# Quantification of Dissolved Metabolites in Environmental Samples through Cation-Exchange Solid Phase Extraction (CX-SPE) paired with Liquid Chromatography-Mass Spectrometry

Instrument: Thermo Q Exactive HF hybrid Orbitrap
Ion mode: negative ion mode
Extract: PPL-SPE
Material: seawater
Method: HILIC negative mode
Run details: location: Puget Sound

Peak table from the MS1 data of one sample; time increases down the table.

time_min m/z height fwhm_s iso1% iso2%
19.17 61.027 8.1e4 27 - -
19.17 211.912 4.0e4 5 - -
19.27 139.062 4.8e4 13 - -
19.28 116.959 5.6e4 62 - -
19.30 223.074 4.6e4 64 - -
19.33 242.176 5.2e4 46 - -
19.33 212.133 4.7e4 63 - -
19.33 211.912 3.6e4 10 - -
19.35 214.081 1.6e5 63 - -
19.35 187.081 4.7e4 39 - -
19.35 131.061 4.6e4 44 - -
19.35 149.071 4.5e4 31 - -
19.35 204.053 4.5e4 17 - -
19.35 220.936 3.8e4 24 - -
19.37 137.035 2.5e5 123 - -
19.37 225.004 1.4e5 11 - -
19.37 239.105 8.1e4 58 - -
19.37 108.032 6.2e4 49 - -
19.37 153.066 4.7e4 21 - -
19.37 149.083 4.5e4 39 - -
19.37 158.016 3.9e4 105 - -
19.37 259.095 3.9e4 55 - -
19.38 221.068 4.4e4 14 - -
19.38 139.070 4.1e4 11 - -
19.38 271.096 3.8e4 30 - -
19.38 107.060 3.7e4 65 - -
19.40 227.069 3.8e4 38 - -
19.43 125.899 6.1e4 82 - -
19.45 157.011 5.2e4 55 - -
19.45 212.018 4.8e4 35 - -
19.45 99.008 3.9e4 8 - -
19.47 163.051 4.3e4 40 - -
19.48 108.027 4.1e4 9 - -
19.48 252.101 4.0e4 66 - -
19.48 124.014 3.9e4 50 - -
19.48 229.073 3.9e4 59 - -
19.50 126.066 3.9e4 42 - -
19.52 61.027 7.7e4 21 - -
19.55 61.017 7.6e4 13 - -
19.55 114.935 7.5e4 9 - -
19.55 134.054 4.4e4 34 - -
19.56 61.003 6.1e4 19 - -
19.56 298.914 4.1e4 64 - -
19.58 120.032 3.6e4 15 - -
19.60 163.070 4.3e4 53 - -
19.60 145.040 3.9e4 41 - -
19.63 61.017 2.0e5 8 - -
19.65 84.990 4.4e4 43 - -
19.65 109.003 4.1e4 18 - -
19.65 61.009 3.8e4 13 - -
19.66 250.948 4.4e4 87 - -
19.68 114.935 8.0e4 7 - -
19.68 212.018 5.1e4 32 - -
19.68 188.083 4.7e4 34 - -
19.68 227.465 4.7e4 47 - -
19.68 256.085 4.2e4 27 - -
19.68 436.835 4.2e4 27 - -
19.68 231.100 4.2e4 98 - -
19.68 195.067 3.8e4 12 - -
19.68 204.078 3.6e4 11 - -
19.70 117.020 1.3e5 38 - -
19.70 180.926 4.1e4 89 - -
19.70 141.020 3.8e4 25 - -
19.70 192.089 3.6e4 85 - -
19.71 264.101 4.4e4 14 - -
19.75 204.913 6.3e4 135 - -
19.79 114.935 8.6e4 8 - -
19.81 141.000 9.9e4 37 - -
19.83 178.933 4.1e4 37 - -
19.83 148.112 3.6e4 34 - -
19.89 143.071 4.7e4 85 - -
19.89 69.016 4.2e4 31 - -
19.93 141.000 8.7e4 13 - -
19.93 117.020 8.5e4 9 - -
19.93 252.101 4.0e4 27 - -
19.94 61.017 1.7e5 9 - -
19.94 96.969 1.0e5 241 - -
19.94 181.052 4.0e4 14 - -
19.96 188.939 2.5e5 378 - -
19.96 180.958 1.3e5 212 - -
19.96 310.878 5.5e4 105 - -
19.96 312.012 4.5e4 50 - -
19.98 246.100 6.9e4 12 - -
19.98 212.130 4.2e4 20 - -
19.98 148.070 3.7e4 19 - -
19.99 251.105 5.0e4 108 - -
20.01 96.032 4.6e4 39 - -
20.01 79.956 4.1e4 47 - -
20.03 91.021 1.2e5 377 - -
20.03 157.011 4.9e4 14 - -
20.04 87.019 8.4e4 191 - -
20.04 61.004 6.0e4 38 - -
20.04 227.461 4.0e4 16 - -
20.08 61.027 7.1e4 11 - -
20.09 61.004 4.0e4 19 - -
20.16 61.009 4.2e4 18 - -
20.16 227.458 3.9e4 13 - -
20.17 107.060 3.7e4 20 - -
20.19 114.935 8.6e4 10 - -
20.19 92.013 5.8e4 7 - -
